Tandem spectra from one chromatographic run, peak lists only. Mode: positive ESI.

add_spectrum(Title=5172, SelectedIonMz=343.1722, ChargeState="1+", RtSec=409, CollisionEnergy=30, msms=[(59.927,132),(105.034,451),(105.037,133),(161.858,133),(163.075,999),(211.094,175),(211.905,156),(211.918,842),(211.933,308),(241.068,312),(283.115,240),(292.079,155),(301.126,290),(343.172,530)])

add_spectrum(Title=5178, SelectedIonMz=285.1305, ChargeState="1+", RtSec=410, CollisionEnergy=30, msms=[(67.882,187),(74.904,180),(97.076,819),(118.970,153),(166.019,169),(172.083,199),(189.102,570),(201.037,554),(212.796,264),(212.812,799),(212.826,165),(243.083,999),(285.130,704)])

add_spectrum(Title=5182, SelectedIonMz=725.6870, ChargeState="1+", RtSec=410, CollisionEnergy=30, msms=[(55.989,85),(63.898,89),(100.112,443),(160.023,95),(186.895,80),(309.270,106),(364.357,283),(381.383,999),(384.326,425),(645.627,346),(700.069,108),(700.131,178)])

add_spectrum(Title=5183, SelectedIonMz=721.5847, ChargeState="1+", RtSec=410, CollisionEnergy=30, msms=[(106.073,107),(112.945,101),(143.834,104),(170.965,91),(182.207,106),(251.797,110),(259.269,101),(454.736,101),(602.581,120),(636.566,103),(699.938,124),(721.583,999)])

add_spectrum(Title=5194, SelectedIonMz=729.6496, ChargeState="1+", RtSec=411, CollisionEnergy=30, msms=[(105.070,405),(214.045,414),(214.058,887),(214.072,246),(215.943,253),(298.824,225),(298.857,259),(303.049,251),(380.907,268),(384.326,619),(412.357,999),(478.796,265)])

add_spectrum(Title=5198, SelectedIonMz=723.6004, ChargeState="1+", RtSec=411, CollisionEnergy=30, msms=[(64.067,10),(111.130,9),(125.016,9),(128.012,8),(217.986,10),(239.159,9),(275.999,8),(397.378,9),(449.234,10),(509.262,9),(552.316,9),(637.756,10),(723.599,999)])

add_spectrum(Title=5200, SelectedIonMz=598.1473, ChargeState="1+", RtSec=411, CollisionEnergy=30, msms=[(73.047,460),(76.016,124),(91.058,457),(95.049,128),(167.055,424),(190.229,136),(223.063,559),(225.043,382),(281.051,158),(285.009,281),(299.061,999),(301.059,213),(332.788,144),(336.674,150),(355.069,216),(359.028,235),(442.795,166)])

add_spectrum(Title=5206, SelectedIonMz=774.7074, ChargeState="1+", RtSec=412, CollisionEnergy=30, msms=[(74.097,999),(88.888,65),(159.110,58),(318.187,49),(356.752,52),(360.194,56),(362.011,55),(384.326,183),(510.503,54),(521.122,58),(631.252,60),(721.427,59),(745.584,61),(751.654,54)])

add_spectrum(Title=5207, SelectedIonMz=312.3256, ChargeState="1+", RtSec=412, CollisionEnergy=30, msms=[(69.038,62),(74.097,67),(271.151,264),(312.325,999)])

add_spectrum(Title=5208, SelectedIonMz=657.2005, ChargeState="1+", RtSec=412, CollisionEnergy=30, msms=[(73.003,678),(95.909,813),(96.028,699),(106.122,722),(161.868,999),(167.079,879),(172.860,772),(182.072,931),(410.339,740),(413.363,795),(600.523,973),(650.536,744)])

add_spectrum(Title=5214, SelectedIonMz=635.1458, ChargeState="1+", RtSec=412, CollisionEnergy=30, msms=[(54.011,697),(73.926,842),(84.936,784),(119.112,899),(225.192,782),(358.051,779),(409.937,961),(495.159,884),(579.320,999)])

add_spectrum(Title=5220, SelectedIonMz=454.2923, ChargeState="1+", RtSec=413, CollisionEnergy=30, msms=[(89.060,138),(171.005,141),(184.132,175),(189.015,159),(210.824,654),(210.841,663),(210.854,176),(210.866,131),(239.149,112),(258.855,112),(301.140,633),(413.266,999)])

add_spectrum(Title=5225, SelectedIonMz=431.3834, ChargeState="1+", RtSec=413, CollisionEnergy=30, msms=[(73.047,479),(91.058,459),(110.869,151),(211.102,522),(211.115,999),(211.125,149),(318.114,148),(321.213,143),(375.371,133)])

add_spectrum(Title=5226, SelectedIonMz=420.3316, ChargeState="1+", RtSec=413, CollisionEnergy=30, msms=[(57.070,92),(72.043,104),(89.024,100),(110.971,94),(118.909,102),(121.151,96),(161.862,102),(161.870,110),(171.138,999),(211.081,146),(211.094,574),(211.110,322),(333.202,104)])

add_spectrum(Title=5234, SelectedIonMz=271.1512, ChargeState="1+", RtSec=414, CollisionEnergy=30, msms=[(146.871,36),(167.104,57),(179.006,36),(189.102,42),(211.094,138),(213.988,36),(214.099,86),(214.112,126),(224.883,39),(229.104,193),(271.151,999)])

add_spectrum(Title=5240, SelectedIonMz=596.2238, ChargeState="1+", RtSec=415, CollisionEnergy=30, msms=[(61.954,120),(73.047,306),(91.058,263),(91.112,126),(134.006,117),(155.106,124),(167.055,219),(177.973,133),(180.839,133),(211.839,999),(211.857,163),(223.063,171),(299.060,622),(355.070,389),(359.030,152),(359.386,133)])

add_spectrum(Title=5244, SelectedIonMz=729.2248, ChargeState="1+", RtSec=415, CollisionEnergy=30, msms=[(117.079,222),(131.086,385),(132.927,212),(141.958,210),(217.874,224),(258.092,196),(268.179,201),(272.956,202),(355.298,249),(384.324,999),(390.464,230),(412.356,910),(415.352,186),(486.790,230),(641.990,232),(663.117,241),(699.020,305)])

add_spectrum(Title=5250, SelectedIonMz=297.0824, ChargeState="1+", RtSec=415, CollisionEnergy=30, msms=[(52.011,302),(85.866,394),(100.076,999),(107.982,309),(144.939,319),(191.017,306),(260.920,365),(281.051,679)])

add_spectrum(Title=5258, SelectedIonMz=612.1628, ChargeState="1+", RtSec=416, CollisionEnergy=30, msms=[(73.047,70),(91.058,74),(114.073,20),(211.170,115),(211.182,46),(223.063,416),(225.042,154),(268.979,24),(281.050,144),(285.009,116),(297.081,21),(299.061,999),(355.069,500)])

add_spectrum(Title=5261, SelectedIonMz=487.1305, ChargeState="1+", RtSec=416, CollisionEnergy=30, msms=[(73.047,785),(91.058,978),(106.147,259),(117.146,285),(344.975,999),(355.168,320),(463.423,283)])

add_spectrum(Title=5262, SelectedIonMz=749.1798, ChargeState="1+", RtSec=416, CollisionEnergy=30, msms=[(61.001,624),(66.059,628),(73.050,699),(103.941,661),(295.053,687),(384.160,709),(385.330,999),(570.979,720),(600.591,818),(655.346,737)])

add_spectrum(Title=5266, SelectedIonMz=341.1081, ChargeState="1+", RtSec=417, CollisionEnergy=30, msms=[(93.962,41),(97.102,43),(108.853,48),(113.067,46),(180.076,44),(213.941,60),(213.951,290),(237.727,63),(281.051,206),(299.061,999)])

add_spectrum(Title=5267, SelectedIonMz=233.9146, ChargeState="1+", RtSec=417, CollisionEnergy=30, msms=[(77.025,70),(105.109,61),(151.861,125),(161.988,81),(169.872,148),(187.882,622),(210.063,895),(210.076,331),(210.899,999),(225.019,69)])

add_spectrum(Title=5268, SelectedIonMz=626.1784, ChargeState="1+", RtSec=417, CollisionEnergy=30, msms=[(97.998,106),(210.035,205),(210.046,758),(210.063,999),(210.076,257),(283.262,126)])

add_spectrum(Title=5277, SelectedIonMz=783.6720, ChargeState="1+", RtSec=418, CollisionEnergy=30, msms=[(83.061,999),(84.970,32),(89.989,31),(125.015,40),(191.893,43),(207.977,42),(353.839,36),(384.325,199),(401.351,42),(523.786,36),(560.046,37)])

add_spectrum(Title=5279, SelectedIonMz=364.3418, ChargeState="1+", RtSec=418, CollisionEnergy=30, msms=[(89.060,999),(100.112,261),(151.097,867),(270.758,289)])

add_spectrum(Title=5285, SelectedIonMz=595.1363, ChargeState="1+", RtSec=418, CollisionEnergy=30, msms=[(73.047,211),(185.197,129),(223.063,314),(225.043,661),(226.043,360),(281.051,273),(285.009,336),(299.061,999),(300.064,134),(355.069,255)])

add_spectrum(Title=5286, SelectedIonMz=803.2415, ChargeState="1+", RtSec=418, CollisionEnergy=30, msms=[(55.931,436),(62.981,369),(102.124,372),(154.100,470),(159.812,389),(161.917,500),(384.326,999),(385.330,543),(544.423,414),(552.508,509),(688.061,485),(745.136,444),(783.448,449)])

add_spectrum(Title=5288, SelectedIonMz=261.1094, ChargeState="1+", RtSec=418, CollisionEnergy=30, msms=[(62.982,26),(212.008,189),(261.109,999)])

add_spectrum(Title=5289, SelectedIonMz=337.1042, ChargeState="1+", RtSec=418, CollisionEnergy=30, msms=[(53.952,42),(71.022,42),(89.060,54),(103.092,42),(113.048,41),(210.229,751),(250.804,44),(337.104,999)])

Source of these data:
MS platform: Thermo Q Exactive HF-X Orbitrap
Study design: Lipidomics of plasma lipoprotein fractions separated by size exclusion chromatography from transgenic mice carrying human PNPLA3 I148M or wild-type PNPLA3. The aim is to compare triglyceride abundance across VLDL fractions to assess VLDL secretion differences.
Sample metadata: method: reversed phase C30, polarity switching; run type: pooled QC; sample source: Plasma VLDL Fraction; chromatography: Reversed phase; Thermo Accucore C30 (150 x 2.1 mm, 2.6 µm); sec fraction: QC Pool
Data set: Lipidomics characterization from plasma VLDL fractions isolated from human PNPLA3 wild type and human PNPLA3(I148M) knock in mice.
